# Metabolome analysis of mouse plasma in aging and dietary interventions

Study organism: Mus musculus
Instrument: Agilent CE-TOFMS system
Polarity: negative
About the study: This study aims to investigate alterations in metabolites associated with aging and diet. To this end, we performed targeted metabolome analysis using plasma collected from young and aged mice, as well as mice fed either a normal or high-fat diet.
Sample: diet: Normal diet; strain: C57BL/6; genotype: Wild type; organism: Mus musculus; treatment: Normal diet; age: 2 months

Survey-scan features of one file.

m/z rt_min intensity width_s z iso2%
294.987 20.40 2.3e3 7 - -
121.213 20.40 2.2e3 4 - -
118.052 20.40 1.9e3 4 - -
61.144 20.41 2.6e3 5 - -
106.024 20.41 1.9e3 77 - -
121.585 20.41 1.6e3 3 - -
62.031 20.42 2.6e3 6 - -
118.324 20.42 2.0e3 6 - -
118.438 20.42 2.0e3 9 - -
92.592 20.42 1.8e3 7 - -
60.260 20.44 5.8e3 4 - -
94.015 20.44 4.5e3 27 - -
92.436 20.44 2.6e3 7 - -
124.034 20.44 1.8e3 26 - -
118.869 20.44 1.7e3 7 - -
61.563 20.44 1.7e3 8 - -
89.022 20.44 1.3e3 11 - -
120.401 20.46 4.4e3 5 - -
120.510 20.46 3.7e3 5 - -
92.503 20.46 2.0e3 4 - -
61.668 20.48 1.6e3 5 - -
58.856 20.49 4.0e3 5 - -
61.714 20.49 1.6e3 7 - -
342.086 20.50 1.5e3 19 - -
120.561 20.51 3.5e3 6 - -
60.808 20.51 2.8e3 5 - -
344.983 20.52 1.3e3 4 - -
144.995 20.53 2.5e3 41 - -
60.944 20.53 2.5e3 8 - -
120.817 20.55 2.7e3 4 - -
60.184 20.56 6.8e3 6 - -
61.162 20.58 2.5e3 5 - -
92.469 20.59 2.2e3 5 - -
58.594 20.60 3.5e3 4 - -
58.544 20.60 2.8e3 9 - -
307.118 20.60 2.5e3 20 - -
92.610 20.60 1.7e3 9 - -
58.748 20.61 4.1e3 3 - -
58.524 20.61 2.6e3 9 - -
61.289 20.61 2.2e3 5 - -
150.047 20.62 1.5e3 24 - -
58.887 20.64 4.2e3 4 - -
92.514 20.64 1.9e3 7 - -
61.208 20.65 2.3e3 7 - -
118.596 20.65 1.7e3 5 - -
66.000 20.65 1.3e3 10 - -
77.023 20.66 1.5e3 7 - -
61.924 20.68 1.3e3 7 - -
59.940 20.70 7.5e3 8 - -
120.843 20.70 2.6e3 5 - -
120.172 20.71 7.4e3 14 - -
61.135 20.71 2.6e3 8 - -
118.926 20.71 1.8e3 4 - -
124.035 20.72 1.8e3 7 - -
118.894 20.73 1.6e3 7 - -
61.947 20.73 1.3e3 5 - -
60.292 20.74 5.3e3 7 - -
59.958 20.75 7.1e3 6 - -
60.351 20.75 4.9e3 5 - -
61.385 20.75 2.0e3 6 - -
118.805 20.75 1.7e3 10 - -
118.400 20.76 1.8e3 6 - -
123.993 20.76 1.7e3 5 - -
60.445 20.78 4.3e3 5 - -
121.143 20.79 2.8e3 7 - -
121.187 20.79 2.4e3 4 - -
61.235 20.81 2.2e3 5 - -
121.649 20.81 1.6e3 5 - -
92.257 20.82 3.7e3 5 - -
92.425 20.82 2.3e3 4 - -
92.223 20.83 4.2e3 5 - -
60.672 20.83 3.2e3 8 - -
89.025 20.84 1.3e3 22 - -
118.071 20.85 1.8e3 6 - -
121.438 20.85 1.7e3 4 - -
60.184 20.86 6.7e3 9 - -
119.809 20.88 8.1e3 5 - -
60.464 20.88 4.1e3 3 - -
62.031 20.88 2.3e3 11 - -
60.926 20.89 2.5e3 5 - -
124.039 20.90 1.5e3 6 - -
178.072 20.91 1.3e3 15 - -
60.581 20.92 3.6e3 6 - -
58.941 20.93 4.5e3 14 - -
61.317 20.93 2.1e3 9 - -
92.621 20.93 1.5e3 4 - -
150.047 20.93 1.4e3 13 - -
77.999 20.94 3.7e3 10 - -
58.531 20.94 2.5e3 5 - -
60.373 20.95 4.8e3 5 - -
194.984 20.95 3.0e3 6 - -
58.492 20.97 2.1e3 9 - -
121.425 20.97 1.9e3 5 - -
124.035 20.98 1.7e3 19 - -
120.280 20.99 5.2e3 7 - -
61.910 20.99 1.4e3 7 - -
144.990 21.00 2.8e3 31 - -
92.492 21.00 2.1e3 9 - -
123.991 21.00 2.0e3 21 - -
118.514 21.00 1.8e3 4 - -
61.381 21.00 1.8e3 5 - -
62.075 21.00 1.3e3 7 - -
60.690 21.01 3.1e3 7 - -
58.891 21.03 3.9e3 5 - -
121.252 21.03 2.3e3 5 - -
59.949 21.04 7.4e3 6 - -
66.000 21.04 1.3e3 14 - -
119.961 21.05 6.5e3 8 - -
77.996 21.05 4.0e3 13 - -
118.374 21.05 1.9e3 4 - -
118.920 21.05 1.7e3 6 - -
92.694 21.05 1.3e3 6 - -
59.913 21.08 7.8e3 7 - -
60.147 21.08 7.4e3 5 - -
60.890 21.08 2.6e3 6 - -
60.604 21.10 3.4e3 3 - -
118.926 21.10 1.7e3 5 - -
121.187 21.11 2.3e3 4 - -
682.030 21.11 1.3e3 7 - -
58.941 21.12 4.7e3 5 - -
60.464 21.12 4.1e3 6 - -
77.999 21.12 3.9e3 11 - -
118.971 21.12 1.7e3 17 - -
121.246 21.13 2.1e3 6 - -
121.842 21.14 1.4e3 3 - -
152.063 21.14 1.4e3 10 - -
120.926 21.17 2.5e3 10 - -
61.363 21.17 2.0e3 4 - -
60.184 21.18 6.8e3 6 - -
60.211 21.18 6.3e3 5 - -
120.727 21.18 3.2e3 4 - -
60.826 21.18 2.7e3 5 - -
62.030 21.18 2.4e3 8 - -
121.572 21.18 1.6e3 9 - -
59.918 21.19 7.8e3 7 - -
60.166 21.19 7.1e3 20 - -
92.195 21.19 4.7e3 4 - -
61.116 21.19 2.7e3 7 - -
122.046 21.19 2.4e3 5 - -
118.571 21.19 1.8e3 5 - -
118.933 21.20 1.7e3 13 - -
121.636 21.20 1.5e3 8 - -
61.709 21.20 1.5e3 4 - -
60.251 21.21 5.7e3 3 - -
121.880 21.21 1.5e3 5 - -
60.645 21.22 3.5e3 5 - -
134.043 21.22 2.9e3 142 - -
92.358 21.22 2.9e3 5 - -
121.239 21.22 2.2e3 5 - -
118.881 21.22 1.6e3 9 - -
344.977 21.23 1.6e3 46 - -
58.757 21.24 4.0e3 6 - -
120.523 21.24 3.6e3 5 - -
194.988 21.24 3.3e3 8 - -
120.172 21.25 7.4e3 9 - -
194.984 21.25 3.2e3 9 - -
118.608 21.25 1.9e3 6 - -
92.335 21.27 3.0e3 7 - -
120.357 21.28 4.6e3 7 - -
60.754 21.28 3.0e3 5 - -
121.431 21.28 2.0e3 6 - -
152.058 21.28 1.8e3 218 - -
92.526 21.29 1.8e3 4 - -
92.313 21.30 3.3e3 6 - -
120.580 21.31 3.6e3 5 - -
61.481 21.31 1.7e3 5 - -
61.737 21.31 1.5e3 5 - -
92.704 21.31 1.3e3 9 - -
92.246 21.32 4.2e3 8 - -
118.223 21.32 1.9e3 9 - -
58.749 21.33 4.2e3 3 - -
120.746 21.33 2.8e3 6 - -
123.989 21.34 1.7e3 14 - -
94.991 21.34 1.6e3 8 - -
150.047 21.34 1.5e3 8 - -
118.097 21.37 1.9e3 5 - -
124.035 21.37 1.7e3 22 - -
61.819 21.37 1.4e3 5 - -
61.554 21.38 1.7e3 4 - -
121.623 21.38 1.6e3 7 - -
58.642 21.40 3.7e3 5 - -
121.572 21.41 1.7e3 7 - -
118.868 21.42 1.7e3 5 - -
118.818 21.42 1.6e3 10 - -
121.765 21.42 1.5e3 6 - -
62.024 21.43 2.5e3 7 - -
61.929 21.43 1.4e3 13 - -
120.172 21.44 7.0e3 7 - -
61.144 21.44 2.6e3 5 - -
72.995 21.44 1.5e3 9 - -
58.941 21.47 4.6e3 5 - -
194.984 21.47 3.3e3 10 - -
61.208 21.47 2.3e3 5 - -
60.166 21.48 6.8e3 9 - -
144.995 21.48 2.5e3 45 - -
118.349 21.48 1.9e3 5 - -
60.908 21.49 2.6e3 6 - -
62.027 21.49 2.4e3 7 - -
61.673 21.49 1.5e3 5 - -
61.837 21.49 1.4e3 7 - -
62.112 21.49 1.3e3 9 - -
59.949 21.50 7.7e3 5 - -
118.109 21.50 1.9e3 5 - -
106.021 21.50 1.7e3 7 - -
64.991 21.50 1.3e3 9 - -
59.918 21.51 7.7e3 6 - -
118.235 21.52 2.0e3 17 - -
61.376 21.53 1.9e3 4 - -
94.991 21.53 1.9e3 36 - -
344.976 21.53 1.5e3 42 - -
118.016 21.54 1.8e3 4 - -
61.545 21.54 1.7e3 5 - -
123.992 21.54 1.5e3 7 - -
60.310 21.56 5.2e3 5 - -
58.607 21.56 3.7e3 5 - -
118.476 21.56 1.7e3 3 - -
120.523 21.57 3.6e3 5 - -
61.906 21.57 1.3e3 4 - -
92.313 21.58 3.2e3 10 - -
121.739 21.58 1.5e3 4 - -
121.919 21.58 1.4e3 6 - -
118.843 21.59 1.7e3 6 - -
61.577 21.59 1.7e3 5 - -
344.982 21.59 1.6e3 6 - -
60.202 21.60 6.3e3 5 - -
150.047 21.60 1.4e3 11 - -
61.842 21.60 1.3e3 3 - -
118.450 21.61 1.9e3 7 - -
61.399 21.62 1.9e3 6 - -
118.526 21.62 1.7e3 4 - -
150.043 21.62 1.4e3 7 - -
120.752 21.63 3.0e3 5 - -
120.517 21.66 3.8e3 4 - -
121.425 21.66 1.8e3 5 - -
92.291 21.67 3.6e3 10 - -
118.678 21.68 1.7e3 3 - -
59.949 21.69 7.3e3 7 - -
60.184 21.69 6.6e3 18 - -
118.932 21.69 1.7e3 7 - -
60.206 21.70 6.2e3 8 - -
119.974 21.70 6.2e3 6 - -
61.691 21.71 1.5e3 9 - -
682.024 21.72 1.5e3 106 - -
58.842 21.73 4.2e3 9 - -
92.313 21.74 3.2e3 5 - -
120.446 21.76 4.1e3 8 - -
58.731 21.76 4.1e3 9 - -
60.518 21.76 3.8e3 7 - -
120.485 21.77 3.9e3 5 - -
92.335 21.77 2.9e3 5 - -
121.444 21.77 1.8e3 5 - -
65.997 21.79 1.5e3 11 - -
60.351 21.80 4.9e3 5 - -
60.908 21.80 2.5e3 5 - -
61.399 21.80 1.8e3 5 - -
61.833 21.80 1.4e3 4 - -
119.873 21.81 7.3e3 5 - -
119.961 21.81 6.7e3 4 - -
120.984 21.82 2.4e3 3 - -
60.166 21.83 6.8e3 15 - -
91.037 21.83 1.8e3 9 - -
61.426 21.83 1.7e3 9 - -
194.993 21.84 3.1e3 7 - -
58.820 21.87 4.1e3 12 - -
120.612 21.87 3.3e3 5 - -
194.983 21.87 3.2e3 7 - -
150.047 21.87 1.4e3 5 - -
92.620 21.88 1.6e3 7 - -
92.246 21.89 3.7e3 5 - -
61.308 21.89 2.0e3 6 - -
118.754 21.89 1.7e3 7 - -
94.017 21.90 4.6e3 140 - -
58.509 21.91 2.4e3 6 - -
61.394 21.91 1.9e3 7 - -
117.971 21.91 1.6e3 4 - -
72.995 21.91 1.4e3 22 - -
77.023 21.92 1.7e3 25 - -
121.701 21.93 1.6e3 9 - -
61.938 21.94 1.3e3 12 - -
118.514 21.96 2.0e3 6 - -
58.971 21.97 4.4e3 15 - -
118.223 21.97 2.1e3 5 - -
121.649 21.97 1.6e3 5 - -
120.172 21.98 7.2e3 26 - -
120.817 21.98 2.9e3 7 - -
124.040 21.98 1.4e3 5 - -
120.613 21.99 3.3e3 5 - -
62.031 21.99 2.5e3 3 - -
60.202 22.00 6.3e3 5 - -
58.771 22.01 4.3e3 3 - -
75.980 22.01 2.3e3 39 - -
61.441 22.02 1.8e3 3 - -
61.490 22.02 1.8e3 6 - -
121.791 22.02 1.4e3 5 - -
92.481 22.03 2.0e3 10 - -
58.629 22.05 3.8e3 6 - -
121.605 22.05 1.6e3 4 - -
117.964 22.05 1.4e3 7 - -
58.606 22.06 3.7e3 8 - -
61.107 22.06 3.0e3 5 - -
124.035 22.06 1.5e3 7 - -
121.406 22.07 1.9e3 7 - -
60.473 22.08 4.1e3 5 - -
144.995 22.08 2.3e3 11 - -
58.757 22.09 4.2e3 5 - -
118.147 22.09 2.0e3 4 - -
118.463 22.09 1.9e3 6 - -
61.764 22.09 1.5e3 5 - -
194.988 22.10 3.0e3 5 - -
58.704 22.11 4.1e3 3 - -
60.631 22.11 3.4e3 7 - -
120.945 22.11 2.5e3 6 - -
61.335 22.11 2.0e3 10 - -
344.976 22.11 1.7e3 17 - -
60.862 22.12 2.6e3 14 - -
60.166 22.13 7.2e3 13 - -
94.992 22.15 1.8e3 8 - -
121.765 22.15 1.4e3 7 - -
60.305 22.16 5.5e3 3 - -
60.654 22.16 3.2e3 9 - -
121.201 22.16 2.2e3 5 - -
61.645 22.16 1.6e3 9 - -
61.417 22.17 2.0e3 9 - -
118.932 22.17 1.6e3 9 - -
123.989 22.17 1.6e3 11 - -
58.766 22.18 4.1e3 3 - -
92.470 22.19 2.0e3 5 - -
121.804 22.19 1.4e3 6 - -
144.990 22.21 2.5e3 5 - -
60.328 22.22 5.1e3 6 - -
120.472 22.22 4.0e3 7 - -
60.627 22.23 3.4e3 5 - -
61.171 22.25 2.4e3 7 - -
121.495 22.25 1.7e3 11 - -
124.035 22.26 1.7e3 15 - -
60.545 22.27 3.7e3 5 - -
60.184 22.28 6.6e3 18 - -
91.037 22.28 2.6e3 9 - -
58.731 22.29 4.2e3 5 - -
58.838 22.29 4.1e3 6 - -
194.988 22.29 3.2e3 7 - -
121.637 22.31 1.6e3 8 - -
77.997 22.32 4.1e3 136 - -
92.313 22.32 3.3e3 7 - -
120.689 22.32 3.2e3 3 - -
58.499 22.32 2.4e3 8 - -
58.651 22.35 3.8e3 6 - -
62.027 22.37 2.3e3 12 - -
123.993 22.37 1.8e3 15 - -
121.508 22.37 1.8e3 6 - -
344.982 22.37 1.5e3 4 - -
106.025 22.38 1.8e3 16 - -
118.539 22.39 1.9e3 5 - -
61.701 22.39 1.4e3 6 - -
120.286 22.40 5.2e3 6 - -
61.518 22.40 1.8e3 5 - -
60.799 22.41 2.9e3 5 - -
144.995 22.41 2.5e3 9 - -
682.029 22.41 1.4e3 25 - -
92.224 22.42 4.3e3 6 - -
92.369 22.42 2.9e3 5 - -
61.572 22.43 1.6e3 9 - -
118.147 22.45 2.0e3 4 - -
118.021 22.45 1.9e3 7 - -
118.059 22.45 1.7e3 8 - -
58.842 22.46 4.2e3 5 - -
60.735 22.46 3.0e3 10 - -
60.265 22.47 5.4e3 5 - -
144.990 22.47 2.8e3 18 - -
118.881 22.47 1.5e3 4 - -
121.188 22.48 2.4e3 6 - -
61.755 22.48 1.6e3 9 - -
65.997 22.48 1.5e3 11 - -
118.570 22.49 1.9e3 7 - -
61.919 22.49 1.3e3 7 - -
120.791 22.50 2.9e3 9 - -
123.987 22.50 1.8e3 8 - -
58.704 22.51 4.1e3 7 - -
92.341 22.51 2.9e3 6 - -
134.047 22.51 2.4e3 5 - -
118.375 22.51 1.9e3 5 - -
61.645 22.51 1.7e3 6 - -
92.609 22.51 1.5e3 5 - -
59.895 22.55 8.0e3 11 - -
61.308 22.55 2.0e3 10 - -
118.767 22.55 1.7e3 6 - -
60.148 22.56 6.9e3 6 - -
194.988 22.56 3.1e3 16 - -
118.279 22.57 2.0e3 11 - -
60.509 22.58 4.0e3 4 - -
58.651 22.60 3.9e3 11 - -
121.380 22.60 1.8e3 6 - -
120.561 22.61 3.7e3 7 - -
61.089 22.61 3.0e3 4 - -
121.348 22.61 1.9e3 3 - -
121.695 22.61 1.5e3 4 - -
60.184 22.62 6.6e3 12 - -
121.175 22.62 2.4e3 9 - -
121.752 22.62 1.5e3 9 - -
194.983 22.64 3.3e3 19 - -
